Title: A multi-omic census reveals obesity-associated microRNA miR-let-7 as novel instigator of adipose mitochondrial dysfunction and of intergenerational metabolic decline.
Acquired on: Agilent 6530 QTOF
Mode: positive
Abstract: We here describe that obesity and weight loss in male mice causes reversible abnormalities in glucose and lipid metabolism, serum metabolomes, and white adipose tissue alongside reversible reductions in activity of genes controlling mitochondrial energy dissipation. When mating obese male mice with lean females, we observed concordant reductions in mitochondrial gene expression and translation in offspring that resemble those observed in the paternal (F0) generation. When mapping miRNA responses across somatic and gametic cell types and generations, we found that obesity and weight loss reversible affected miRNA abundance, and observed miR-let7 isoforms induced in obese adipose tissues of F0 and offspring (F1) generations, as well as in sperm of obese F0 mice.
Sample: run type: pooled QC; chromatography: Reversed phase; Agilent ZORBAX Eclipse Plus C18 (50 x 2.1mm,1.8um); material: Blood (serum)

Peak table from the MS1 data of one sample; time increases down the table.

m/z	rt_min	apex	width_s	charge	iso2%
986.731	0.88	2.7e3	1	-	-
536.968	0.88	1.2e3	1	-	-
573.850	0.88	1.1e3	1	-	-
1048.755	0.88	3.2e3	1	-	-
520.833	0.88	2.6e3	2	-	-
672.940	0.88	1.4e3	1	-	-
777.810	0.88	1.0e3	2	-	-
106.951	0.89	4.2e3	2	-	-
174.938	0.89	3.9e3	2	-	-
310.914	0.89	2.9e3	2	-	-
582.866	0.89	2.3e3	1	-	-
395.040	0.89	2.0e3	2	-	-
599.000	0.89	1.6e3	2	-	-
408.920	0.89	1.6e3	1	-	-
666.987	0.89	1.5e3	1	-	-
122.926	0.89	1.2e3	2	-	-
258.903	0.89	8.2e2	2	-	-
343.024	0.89	7.1e2	2	-	-
142.948	0.89	2.0e3	2	-	-
762.825	0.89	1.3e3	2	-	-
354.896	0.90	3.2e3	1	-	-
192.081	0.90	9.8e2	2	-	-
342.868	0.90	4.0e3	2	-	-
402.824	0.90	3.1e3	1	-	-
344.868	0.90	2.7e3	2	-	-
148.935	0.90	2.3e3	3	-	-
276.879	0.90	2.0e3	3	-	-
528.768	0.90	1.8e3	1	-	-
596.755	0.90	1.7e3	2	-	-
530.770	0.90	1.0e3	2	-	-
404.826	0.90	9.3e2	3	-	-
274.881	0.91	3.4e3	2	-	-
400.827	0.91	2.8e3	3	-	-
334.837	0.91	2.1e3	1	-	-
460.783	0.91	1.8e3	2	-	-
458.784	0.91	1.5e3	1	-	-
462.782	0.91	1.3e3	2	-	-
646.679	0.91	1.0e3	2	-	-
466.731	0.91	8.0e2	3	-	-
150.932	0.91	7.6e2	2	-	-
211.140	0.91	4.2e3	2	-	-
266.849	0.91	3.0e3	3	-	-
390.798	0.91	2.1e3	2	-	-
324.807	0.91	2.0e3	2	-	-
450.751	0.91	1.9e3	3	-	-
322.811	0.91	1.3e3	3	-	-
576.696	0.91	1.2e3	2	-	-
644.685	0.91	1.0e3	2	-	-
120.003	0.91	7.5e2	2	-	-
1006.463	0.91	6.9e2	2	-	-
268.844	0.92	9.5e2	2	-	-
114.893	0.92	7.8e2	8	-	-
264.850	0.93	2.6e3	2	-	-
152.068	0.93	1.9e3	2	-	-
382.763	0.93	1.4e3	2	-	-
384.761	0.93	1.2e3	3	-	-
508.711	0.93	1.2e3	1	-	-
448.753	0.93	1.1e3	2	-	-
440.726	0.93	1.0e3	2	-	-
452.752	0.93	9.8e2	3	-	-
498.680	0.93	8.7e2	2	-	-
636.650	0.93	8.7e2	2	-	-
213.075	0.93	7.3e2	2	-	-
348.077	0.93	3.8e3	2	-	-
189.159	0.93	2.1e3	3	-	-
380.769	0.93	1.1e3	2	-	-
113.020	0.94	3.4e3	2	-	-
207.012	0.94	1.4e3	2	-	-
134.019	0.94	1.3e3	2	-	-
98.919	0.95	2.8e3	11	-	-
185.962	0.95	1.1e3	5	-	-
185.035	0.95	4.4e3	2	-	-
494.844	0.95	4.1e3	7	-	-
221.029	0.95	3.5e3	3	-	-
138.906	0.95	3.4e3	4	-	-
254.824	0.95	3.2e3	9	-	-
170.085	0.95	3.0e3	2	-	-
372.737	0.95	2.8e3	4	-	-
374.734	0.95	2.5e3	4	-	-
492.845	0.95	2.4e3	8	-	-
140.903	0.95	2.3e3	10	-	-
430.697	0.95	2.3e3	3	-	-
432.695	0.95	2.0e3	4	-	-
314.780	0.95	1.9e3	9	-	-
151.048	0.95	1.8e3	2	-	-
164.029	0.95	1.8e3	1	-	-
88.076	0.95	1.7e3	2	-	-
316.780	0.95	1.4e3	8	-	-
272.794	0.95	1.4e3	8	-	-
370.741	0.95	1.4e3	10	-	-
60.082	0.95	1.4e3	2	-	-
448.668	0.95	1.3e3	4	-	-
846.592	0.95	1.2e3	3	-	-
227.944	0.95	1.2e3	3	-	-
343.862	0.95	1.2e3	3	-	-
388.714	0.95	1.1e3	8	-	-
798.421	0.95	1.1e3	2	-	-
550.608	0.95	1.1e3	3	-	-
498.836	0.95	1.0e3	8	-	-
546.615	0.95	9.4e2	1	-	-
904.549	0.95	9.2e2	4	-	-
782.447	0.95	9.0e2	4	-	-
610.760	0.95	8.2e2	8	-	-
906.546	0.95	7.6e2	1	-	-
274.794	0.95	7.4e2	6	-	-
786.632	0.95	7.4e2	3	-	-
148.004	0.96	4.4e3	6	-	-
169.986	0.96	4.4e3	3	-	-
256.821	0.96	4.2e3	9	-	-
177.134	0.96	3.6e3	3	-	-
378.925	0.96	3.3e3	8	-	-
258.112	0.96	2.7e3	2	-	-
258.819	0.96	2.2e3	6	-	-
102.055	0.96	1.8e3	3	-	-
200.860	0.96	1.5e3	9	-	-
490.650	0.96	1.5e3	3	-	-
74.061	0.96	1.3e3	2	-	-
434.690	0.96	1.2e3	3	-	-
350.050	0.96	1.1e3	3	-	-
84.045	0.96	1.0e3	2	-	-
390.708	0.96	1.0e3	3	-	-
330.752	0.96	9.6e2	8	-	-
904.537	0.96	9.1e2	6	-	-
334.943	0.96	8.8e2	3	-	-
552.801	0.96	8.8e2	4	-	-
441.077	0.96	8.8e2	3	-	-
672.708	0.96	8.6e2	5	-	-
392.902	0.96	8.0e2	4	-	-
328.756	0.96	7.3e2	4	-	-
256.819	0.96	3.7e3	4	-	-
263.011	0.96	3.3e3	3	-	-
85.030	0.96	3.0e3	2	-	-
127.039	0.96	2.7e3	3	-	-
97.028	0.96	2.1e3	2	-	-
126.022	0.96	1.9e3	2	-	-
159.077	0.96	1.8e3	2	-	-
312.783	0.96	1.7e3	7	-	-
285.903	0.96	1.1e3	5	-	-
69.035	0.96	9.1e2	2	-	-
510.820	0.96	8.9e2	2	-	-
512.813	0.96	7.7e2	4	-	-
214.838	0.96	7.6e2	3	-	-
668.712	0.96	7.4e2	3	-	-
320.131	0.97	4.2e3	3	-	-
245.076	0.97	3.9e3	4	-	-
292.197	0.97	3.4e3	5	1	-
163.061	0.97	1.8e3	3	-	-
214.056	0.97	1.4e3	6	-	-
488.656	0.97	1.2e3	4	-	-
212.840	0.97	1.1e3	10	-	-
98.984	0.97	1.1e3	2	-	-
862.562	0.97	9.7e2	4	-	-
336.941	0.97	9.0e2	3	-	-
554.797	0.97	9.0e2	7	-	-
199.092	0.97	8.0e2	2	-	-
325.111	0.97	7.9e2	2	-	-
450.665	0.97	7.5e2	5	-	-
394.904	0.97	7.0e2	3	-	-
103.039	0.97	1.4e3	3	-	-
376.733	0.97	9.2e2	6	-	-
321.130	0.97	8.5e2	2	-	-
102.088	0.97	8.4e2	2	-	-
612.759	0.97	8.3e2	4	-	-
109.028	0.97	7.9e2	2	-	-
386.719	0.97	7.6e2	2	-	-
376.929	0.98	3.7e3	9	-	-
151.144	0.98	3.4e3	2	-	-
125.021	0.98	1.2e3	3	-	-
860.571	0.98	7.2e2	4	-	-
263.079	0.99	1.9e3	4	-	-
258.147	0.99	1.6e3	2	-	-
214.836	0.99	1.2e3	10	-	-
76.077	0.99	9.1e2	2	-	-
231.144	0.99	8.0e2	3	-	-
449.076	0.99	3.3e3	3	1	14
141.071	0.99	3.1e3	4	-	-
157.095	0.99	1.7e3	3	-	-
301.172	0.99	1.6e3	3	-	-
185.093	0.99	1.6e3	4	-	-
186.073	0.99	1.4e3	5	-	-
191.149	0.99	1.1e3	3	-	-
510.814	0.99	9.8e2	2	-	-
164.028	0.99	9.6e2	3	-	-
253.126	0.99	9.6e2	3	-	-
508.819	0.99	7.6e2	3	-	-
200.069	1.00	2.6e3	4	-	-
320.228	1.00	2.4e3	2	-	-
276.120	1.00	2.1e3	5	-	-
158.040	1.00	1.0e3	6	-	-
270.799	1.00	8.5e2	7	-	-
332.755	1.00	6.9e2	4	-	-
122.061	1.00	3.5e3	2	-	-
90.056	1.00	2.9e3	5	-	-
176.043	1.00	2.1e3	2	-	-
471.057	1.00	1.8e3	3	1	-
493.038	1.00	1.5e3	5	-	-
315.167	1.00	1.4e3	2	-	-
165.095	1.00	9.7e2	7	-	-
238.987	1.00	9.2e2	1	-	-
83.022	1.01	4.1e3	6	-	-
